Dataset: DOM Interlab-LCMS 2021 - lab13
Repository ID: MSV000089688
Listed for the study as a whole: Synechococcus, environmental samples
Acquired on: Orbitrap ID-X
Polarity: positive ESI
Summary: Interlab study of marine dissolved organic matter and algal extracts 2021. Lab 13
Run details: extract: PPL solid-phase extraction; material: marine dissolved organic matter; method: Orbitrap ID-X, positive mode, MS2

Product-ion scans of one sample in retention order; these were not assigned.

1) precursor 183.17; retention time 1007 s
59.99 24
101.06 4
114.08 12
119.09 49
132.10 3
140.13 3
142.12 100
155.14 10
183.19 8

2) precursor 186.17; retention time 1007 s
62.99 52
101.07 4
104.06 31
121.08 4
122.09 100
144.12 4
145.13 66

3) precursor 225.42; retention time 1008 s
99.06 4
116.08 3
117.09 25
118.10 63
126.10 3
140.13 48
141.14 100
142.14 3
144.10 6
162.13 26
180.16 4
182.20 7
185.17 46
225.35 3
225.42 6

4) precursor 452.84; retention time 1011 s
89.15 45
91.07 13
93.07 4
130.22 4
132.51 3
133.22 41
145.27 5
155.22 5
158.69 4
163.29 5
173.54 12
177.29 6
179.67 4
239.39 100
240.39 13
317.51 5
371.53 17
412.60 8

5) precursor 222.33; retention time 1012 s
56.00 16
58.12 54
91.14 38
97.07 10
112.08 48
113.08 30
118.16 11
119.17 62
135.18 36
140.10 21
141.10 37
158.13 10
159.13 14
163.20 26
173.54 16
178.30 36
222.33 100
222.37 19

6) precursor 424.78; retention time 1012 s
81.03 6
89.15 58
91.07 5
96.98 4
117.65 4
133.22 46
143.56 4
151.25 5
173.54 10
173.55 16
195.32 10
239.39 100
240.39 9
357.50 28
398.57 6
407.74 6
415.62 4
424.62 16

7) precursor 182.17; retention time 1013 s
57.99 7
99.06 4
113.08 4
117.09 32
118.09 4
118.10 9
126.10 8
140.13 100
141.13 4
141.13 7
141.14 24
141.25 9
142.12 3
173.55 4

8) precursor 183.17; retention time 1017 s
57.00 4
59.99 22
73.01 3
101.06 3
114.08 17
119.09 53
132.11 7
142.12 100
155.14 17
173.54 4
183.17 4
183.19 7

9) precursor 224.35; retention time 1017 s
57.00 8
79.13 7
93.16 27
98.07 9
114.08 100
121.18 12
132.10 14
138.10 10
142.10 54
155.14 19
156.13 11
160.13 20
165.22 19
178.13 9
179.17 6
183.17 15
201.17 10
224.35 48

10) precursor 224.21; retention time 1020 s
57.00 9
73.01 7
79.13 10
93.16 30
98.07 10
114.08 100
121.18 12
132.11 14
138.10 10
142.10 50
155.14 20
156.13 12
160.13 19
165.22 19
178.13 8
183.17 15
201.17 8
224.35 50
